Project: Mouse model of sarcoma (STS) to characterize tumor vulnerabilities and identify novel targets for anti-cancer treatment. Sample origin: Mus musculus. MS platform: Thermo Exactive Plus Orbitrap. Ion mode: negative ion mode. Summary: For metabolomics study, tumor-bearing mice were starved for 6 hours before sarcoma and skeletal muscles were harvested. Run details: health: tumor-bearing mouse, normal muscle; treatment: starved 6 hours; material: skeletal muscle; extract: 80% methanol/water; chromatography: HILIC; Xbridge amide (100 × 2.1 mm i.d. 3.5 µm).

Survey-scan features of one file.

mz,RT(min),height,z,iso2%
141.017,1.43,1.1e6,1,-
188.986,1.48,7.5e5,1,6
265.148,1.48,7.3e5,1,5
201.022,1.48,4.4e5,1,4
325.184,1.50,6.6e7,1,4
311.169,1.50,6.4e7,1,4
339.200,1.50,2.9e7,1,4
297.153,1.50,2.4e7,1,4
172.991,1.50,1.3e7,1,4
187.007,1.50,5.0e6,1,5
183.010,1.50,1.0e6,1,6
353.214,1.50,8.6e5,1,2
323.169,1.50,7.8e5,1,53
309.153,1.50,6.8e5,1,71
283.138,1.50,5.3e5,1,4
337.185,1.50,4.5e5,1,42
637.362,1.50,4.3e5,1,19
248.080,1.50,3.9e5,2,-
651.378,1.50,3.8e5,1,10
93.035,1.50,3.7e5,1,-
465.304,1.52,5.1e5,1,-
295.138,1.52,3.8e5,1,44
212.002,1.55,7.4e6,1,4
213.964,1.55,3.8e5,-,-
865.508,1.57,5.3e5,1,-
817.506,1.59,6.8e5,1,-
293.180,1.59,5.1e5,1,4
271.228,1.59,4.8e5,1,-
202.029,1.62,3.9e5,1,-
185.028,1.64,3.8e5,1,4
327.233,1.67,8.9e6,1,3
254.982,1.67,5.9e5,1,-
303.233,1.69,1.1e7,1,2
277.218,1.69,6.2e6,1,8
301.217,1.69,1.3e6,1,-
82.954,1.69,1.1e6,-,-
251.202,1.69,7.8e5,1,-
223.171,1.69,4.0e5,1,-
279.233,1.71,8.1e7,1,1
253.217,1.71,1.5e7,1,5
227.202,1.71,9.1e6,1,1
329.249,1.71,1.8e6,1,-
297.244,1.71,1.1e6,1,-
293.212,1.71,1.0e6,1,-
293.176,1.71,9.4e5,1,-
225.186,1.71,9.1e5,1,-
299.202,1.73,6.6e6,1,3
295.228,1.73,4.1e6,1,3
257.176,1.73,2.7e6,1,-
199.170,1.73,1.9e6,1,-
241.217,1.73,1.3e6,1,-
305.249,1.73,1.1e6,1,-
267.233,1.73,1.1e6,1,-
331.264,1.73,1.0e6,1,-
555.274,1.73,8.5e5,1,10
255.233,1.75,1.3e8,1,1
281.249,1.75,8.6e7,1,2
93.035,1.75,4.2e6,1,-
374.245,1.75,3.4e6,1,3
305.118,1.75,2.6e6,1,-
171.139,1.75,1.7e6,1,-
158.061,1.75,1.6e6,1,-
197.097,1.75,1.5e6,1,-
434.266,1.75,1.2e6,1,4
507.272,1.75,8.9e5,1,-
509.288,1.75,8.2e5,1,-
241.181,1.75,7.1e5,1,-
114.936,1.75,6.8e5,-,-
73.029,1.75,5.4e5,1,-
283.170,1.75,4.8e5,1,-
199.076,1.77,1.9e7,1,1
165.979,1.77,1.4e7,1,9
205.160,1.77,1.1e7,1,1
157.123,1.77,3.7e6,1,-
307.264,1.77,1.1e6,1,-
298.145,1.77,9.5e5,1,-
242.119,1.77,6.8e5,1,-
93.035,1.79,5.4e6,1,-
445.187,1.79,2.9e6,1,5
185.112,1.79,1.2e6,1,5
227.072,1.79,5.0e5,1,-
129.056,1.81,5.7e6,1,-
227.122,1.81,2.8e6,1,4
255.010,1.81,2.5e6,1,4
219.175,1.81,1.1e6,1,-
245.191,1.81,5.4e5,1,-
339.233,1.83,2.9e6,1,3
143.108,1.83,1.6e6,1,-
269.249,1.83,1.2e6,-,-
283.264,1.85,1.4e7,1,2
121.029,1.85,7.0e6,-,-
150.002,1.85,4.9e6,1,4
146.025,1.85,1.2e6,1,-
144.045,1.85,6.0e5,-,-
245.013,1.85,4.6e5,-,-
152.039,1.85,3.6e5,-,-
358.297,1.87,1.5e6,1,-
129.092,1.87,3.7e5,-,-
89.024,1.89,3.6e6,-,-
514.284,1.89,5.5e5,1,-
134.895,1.89,5.3e5,-,-
619.291,1.89,4.1e5,1,-
92.928,1.91,4.0e5,-,-
192.067,1.93,1.3e6,1,-
141.017,1.93,1.0e6,1,-
115.040,1.93,3.6e5,1,-
201.026,1.95,1.5e6,1,14
217.003,1.95,1.2e6,1,-
209.949,1.99,1.6e6,1,14
182.930,1.99,1.4e6,1,47
155.911,1.99,1.0e6,1,79
178.051,1.99,5.2e5,1,-
130.889,2.01,6.6e5,-,-
150.002,2.07,7.0e5,-,-
389.291,2.09,3.9e5,1,-
128.892,2.11,8.6e5,1,-
309.280,2.11,3.7e5,1,-
89.024,2.13,5.9e7,1,-
241.012,2.13,7.7e5,1,33
142.999,2.13,5.4e5,1,-
144.870,2.13,4.1e5,-,-
130.889,2.15,1.1e6,1,42
92.928,2.15,1.0e6,-,-
94.925,2.15,7.0e5,-,-
221.012,2.15,4.3e5,1,6
146.867,2.15,3.9e5,-,-
134.895,2.15,3.8e5,-,-
89.021,2.17,3.7e5,-,-
386.328,2.21,2.0e6,1,3
117.056,2.21,4.2e5,-,-
73.029,2.21,4.0e5,-,-
362.283,2.23,7.3e5,1,30
89.024,2.27,6.1e7,-,-
89.024,2.31,8.1e7,-,-
103.040,2.34,1.8e6,-,-
417.323,2.34,3.8e5,1,5
121.029,2.34,3.6e5,-,-
94.925,2.36,7.5e5,-,-
89.024,2.40,1.4e8,-,-
116.929,2.40,6.6e5,-,-
87.009,2.42,4.1e6,-,-
122.976,2.42,6.3e5,-,-
89.021,2.44,1.1e6,-,-
91.029,2.44,1.1e6,-,-
145.051,2.44,9.1e5,-,-
196.029,2.44,7.4e5,-,-
124.007,2.44,4.5e5,-,-
80.917,2.44,4.2e5,-,-
201.038,2.44,4.2e5,1,-
124.991,2.46,2.2e6,-,-
103.040,2.46,1.8e6,-,-
166.018,2.52,4.3e6,1,4
124.991,2.54,2.4e6,1,5
124.007,2.54,5.4e5,-,-
142.999,2.56,7.6e5,-,-
89.024,2.58,1.8e8,-,-
747.521,2.64,9.3e5,1,12
137.987,2.66,4.6e5,-,-
117.019,2.66,4.6e5,-,-
223.997,2.66,3.8e5,-,-
89.024,2.68,2.2e8,-,-
241.012,2.68,9.4e6,1,32
142.999,2.68,7.0e6,1,1
885.554,2.68,4.6e6,1,19
173.009,2.68,2.7e6,1,-
208.986,2.68,2.1e6,1,30
205.035,2.68,1.6e6,1,-
129.019,2.68,1.1e6,-,-
883.539,2.68,8.9e5,1,-
834.532,2.68,7.9e5,1,-
145.051,2.68,7.9e5,-,-
263.041,2.68,7.2e5,-,-
71.014,2.68,6.7e5,-,-
112.988,2.68,6.0e5,-,-
99.009,2.68,5.8e5,-,-
857.524,2.68,4.4e5,1,-
192.067,2.68,4.4e5,-,-
111.009,2.68,4.0e5,-,-
148.040,2.68,3.7e5,-,-
134.074,2.68,3.7e5,-,-
295.067,2.68,3.7e5,-,-
496.297,2.68,3.7e5,1,59
87.045,2.68,3.6e5,-,-
117.056,2.68,3.5e5,-,-
281.249,2.70,9.2e5,-,-
255.233,2.70,7.3e5,-,-
121.041,2.70,5.5e5,-,-
279.233,2.70,5.5e5,1,-
178.051,2.70,4.3e5,1,-
92.928,2.73,6.5e5,-,-
94.925,2.73,5.2e5,-,-
73.029,2.73,3.8e5,-,-
221.012,2.75,4.9e5,1,-
89.024,2.79,1.7e8,-,-
524.278,2.81,1.1e6,1,-
137.036,2.81,5.6e5,-,-
283.083,2.81,5.2e5,1,-
462.299,2.83,1.3e6,1,-
554.303,2.83,6.4e5,1,23
464.315,2.85,1.5e6,1,4
